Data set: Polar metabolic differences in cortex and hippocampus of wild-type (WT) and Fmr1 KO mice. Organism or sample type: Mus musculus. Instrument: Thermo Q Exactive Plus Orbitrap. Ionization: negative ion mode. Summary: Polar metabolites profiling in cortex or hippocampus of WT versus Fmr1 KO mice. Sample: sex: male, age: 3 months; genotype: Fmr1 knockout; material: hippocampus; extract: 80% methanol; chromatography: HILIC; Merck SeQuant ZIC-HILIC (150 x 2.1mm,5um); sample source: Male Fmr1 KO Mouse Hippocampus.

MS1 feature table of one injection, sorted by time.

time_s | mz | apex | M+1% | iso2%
562 | 86.023 | 4.1e4 | - | -
562 | 416.966 | 3.5e4 | - | -
562 | 215.128 | 3.5e4 | - | -
562 | 671.076 | 3.3e4 | - | -
563 | 118.021 | 3.0e5 | - | -
563 | 476.075 | 2.9e5 | - | -
563 | 99.007 | 2.5e5 | - | -
563 | 90.026 | 2.2e5 | - | -
563 | 233.078 | 1.2e5 | - | -
563 | 169.993 | 1.2e5 | - | -
563 | 119.022 | 5.4e4 | - | -
563 | 113.023 | 4.6e4 | - | -
563 | 303.053 | 4.0e4 | - | -
563 | 360.971 | 3.7e4 | - | -
564 | 101.023 | 3.4e5 | - | -
564 | 85.028 | 2.1e5 | - | -
564 | 103.039 | 2.0e5 | - | -
564 | 243.027 | 1.4e5 | - | -
564 | 126.030 | 9.2e4 | - | -
564 | 331.992 | 6.8e4 | - | -
564 | 154.946 | 5.4e4 | - | -
564 | 229.083 | 5.3e4 | - | -
564 | 107.049 | 4.7e4 | - | -
564 | 360.016 | 4.7e4 | - | -
564 | 369.022 | 3.6e4 | - | -
564 | 195.050 | 3.2e4 | - | -
564 | 169.123 | 3.1e4 | - | -
565 | 643.118 | 5.2e4 | - | -
565 | 464.048 | 3.1e4 | - | -
565 | 430.087 | 3.0e4 | - | -
566 | 173.081 | 1.7e5 | - | -
566 | 258.038 | 1.5e5 | 10 | -
566 | 172.957 | 9.1e4 | - | -
566 | 260.089 | 8.9e4 | - | -
566 | 242.078 | 8.3e4 | - | -
566 | 303.013 | 8.2e4 | - | -
566 | 217.989 | 6.4e4 | - | -
566 | 192.022 | 5.7e4 | - | -
566 | 124.039 | 4.9e4 | - | -
566 | 138.019 | 4.4e4 | - | -
566 | 126.055 | 4.2e4 | - | -
566 | 113.060 | 3.9e4 | - | -
566 | 201.113 | 3.7e4 | - | -
566 | 156.066 | 3.7e4 | - | -
566 | 140.004 | 3.5e4 | - | -
567 | 87.007 | 3.4e5 | - | -
567 | 111.008 | 1.2e5 | - | -
567 | 485.102 | 4.9e4 | 46 | -
567 | 171.040 | 4.9e4 | - | -
567 | 161.993 | 4.6e4 | - | -
567 | 310.010 | 4.4e4 | - | -
569 | 379.028 | 1.9e5 | 9 | -
569 | 281.031 | 1.3e5 | - | -
569 | 248.957 | 8.2e4 | - | -
569 | 377.013 | 7.0e4 | - | -
569 | 488.059 | 5.9e4 | 12 | -
569 | 308.924 | 5.8e4 | - | -
569 | 288.950 | 5.3e4 | - | -
569 | 83.012 | 4.2e4 | - | -
569 | 400.990 | 4.0e4 | - | -
569 | 164.115 | 3.1e4 | - | -
569 | 517.038 | 2.0e5 | 14 | -
569 | 326.934 | 1.4e5 | - | -
569 | 421.039 | 8.4e4 | - | -
569 | 228.028 | 4.4e4 | - | -
570 | 348.044 | 3.3e5 | - | -
570 | 259.971 | 1.3e5 | - | -
570 | 297.955 | 8.6e4 | - | -
570 | 234.913 | 4.8e4 | - | -
570 | 110.999 | 4.0e4 | - | -
570 | 386.956 | 3.9e4 | - | -
570 | 150.066 | 3.5e4 | - | -
571 | 421.006 | 1.2e5 | - | -
571 | 429.020 | 1.0e5 | 14 | -
571 | 275.125 | 1.0e5 | - | -
571 | 577.059 | 4.2e4 | - | -
571 | 439.050 | 3.9e4 | - | -
572 | 145.013 | 2.0e5 | - | -
572 | 459.031 | 9.2e4 | 25 | -
572 | 377.922 | 6.7e4 | - | -
572 | 495.183 | 4.1e4 | 23 | -
572 | 279.945 | 3.8e4 | - | -
572 | 330.953 | 3.4e4 | - | -
572 | 96.937 | 3.0e4 | - | -
572 | 123.901 | 3.0e4 | - | -
572 | 357.948 | 7.6e4 | - | -
572 | 267.074 | 5.2e4 | - | -
572 | 231.027 | 4.6e4 | - | -
572 | 382.136 | 3.2e4 | - | -
573 | 101.023 | 3.3e5 | - | -
573 | 209.030 | 2.0e5 | - | -
573 | 96.958 | 8.4e4 | - | -
573 | 364.944 | 6.8e4 | - | -
573 | 189.131 | 4.4e4 | - | -
573 | 481.167 | 4.1e4 | 32 | -
573 | 131.070 | 3.6e4 | - | -
573 | 125.096 | 3.4e4 | - | -
573 | 388.065 | 3.1e4 | - | -
573 | 437.034 | 3.1e4 | - | -
575 | 349.044 | 5.4e4 | - | -
575 | 672.939 | 5.4e4 | - | -
575 | 137.060 | 4.0e4 | - | -
575 | 463.114 | 3.4e4 | - | -
575 | 141.008 | 3.3e4 | - | -
575 | 240.018 | 1.7e5 | - | -
575 | 686.124 | 1.4e5 | 25 | 7
575 | 574.962 | 4.1e4 | - | -
576 | 98.972 | 2.9e5 | - | -
576 | 107.035 | 1.3e5 | - | -
576 | 253.050 | 1.2e5 | - | -
576 | 173.015 | 7.6e4 | - | -
576 | 78.950 | 7.3e4 | - | -
576 | 78.964 | 5.7e4 | - | -
576 | 298.024 | 5.6e4 | - | -
576 | 335.966 | 5.6e4 | - | -
576 | 479.870 | 4.7e4 | - | -
576 | 120.056 | 4.5e4 | - | -
576 | 206.163 | 4.3e4 | - | -
576 | 173.117 | 3.7e4 | - | -
576 | 455.912 | 4.4e4 | - | -
577 | 219.978 | 2.5e5 | - | -
577 | 118.950 | 9.5e4 | - | -
577 | 138.979 | 7.6e4 | - | -
577 | 142.015 | 7.6e4 | - | -
577 | 196.894 | 4.6e4 | - | -
577 | 135.044 | 4.4e4 | - | -
577 | 246.073 | 3.5e4 | - | -
577 | 100.039 | 3.2e4 | - | -
579 | 457.888 | 2.5e5 | - | -
579 | 96.978 | 1.5e5 | - | -
579 | 96.959 | 1.3e5 | - | -
579 | 531.920 | 5.9e4 | - | -
579 | 359.911 | 5.7e4 | - | -
579 | 500.931 | 5.4e4 | - | -
579 | 74.989 | 3.9e4 | - | -
579 | 249.150 | 3.1e4 | - | -
579 | 327.992 | 3.1e4 | - | -
579 | 334.975 | 3.0e4 | - | -
579 | 433.943 | 7.2e4 | - | -
580 | 96.965 | 3.4e5 | - | -
580 | 96.964 | 3.1e5 | - | -
582 | 231.135 | 1.5e5 | 16 | -
582 | 96.937 | 1.3e5 | - | -
582 | 96.977 | 7.9e4 | - | -
582 | 288.997 | 7.8e4 | - | -
582 | 135.944 | 7.3e4 | - | -
582 | 350.934 | 6.2e4 | - | -
582 | 231.016 | 4.8e4 | - | -
582 | 342.558 | 4.0e4 | - | -
582 | 629.897 | 3.9e4 | - | -
582 | 188.100 | 3.3e4 | - | -
582 | 448.912 | 8.9e4 | 8 | -
583 | 420.022 | 1.5e5 | 10 | -
583 | 152.926 | 8.6e4 | - | -
583 | 167.001 | 8.1e4 | - | -
583 | 555.865 | 8.0e4 | - | -
583 | 241.012 | 6.9e4 | - | -
583 | 300.909 | 3.6e4 | - | -
583 | 157.126 | 3.5e4 | - | -
583 | 317.868 | 3.1e4 | - | -
583 | 122.032 | 3.0e4 | - | -
584 | 414.868 | 4.5e4 | - | -
585 | 298.859 | 1.3e5 | - | -
585 | 488.878 | 9.2e4 | - | -
585 | 364.065 | 6.2e4 | - | -
585 | 198.905 | 3.9e4 | - | -
586 | 266.088 | 1.0e5 | 9 | -
586 | 199.133 | 4.3e4 | - | -
586 | 113.023 | 3.7e4 | - | -
586 | 296.895 | 3.6e4 | - | -
586 | 526.824 | 3.6e4 | - | -
586 | 224.032 | 3.5e4 | - | -
586 | 257.176 | 3.3e4 | - | -
586 | 227.165 | 3.1e4 | - | -
586 | 390.900 | 2.4e5 | - | -
586 | 388.821 | 3.2e4 | - | -
588 | 610.800 | 2.0e5 | - | -
588 | 133.007 | 1.7e5 | - | -
588 | 412.883 | 1.5e5 | - | -
588 | 103.002 | 1.2e5 | - | -
588 | 398.886 | 1.1e5 | - | -
588 | 634.746 | 1.0e5 | 22 | -
588 | 554.779 | 8.2e4 | 12 | -
588 | 308.058 | 6.8e4 | - | -
588 | 294.928 | 6.0e4 | - | -
588 | 314.893 | 5.9e4 | - | -
588 | 231.098 | 5.2e4 | - | -
588 | 261.038 | 5.2e4 | - | -
588 | 732.723 | 5.1e4 | - | -
588 | 213.149 | 5.0e4 | - | -
588 | 586.855 | 4.6e4 | - | -
588 | 166.065 | 3.6e4 | - | -
588 | 133.003 | 3.5e4 | - | -
588 | 478.922 | 8.8e4 | 11 | -
588 | 296.882 | 3.0e4 | - | -
589 | 198.917 | 1.9e5 | - | -
589 | 133.008 | 1.3e5 | - | -
589 | 96.999 | 1.2e5 | - | -
589 | 87.044 | 1.1e5 | - | -
589 | 216.916 | 8.9e4 | - | -
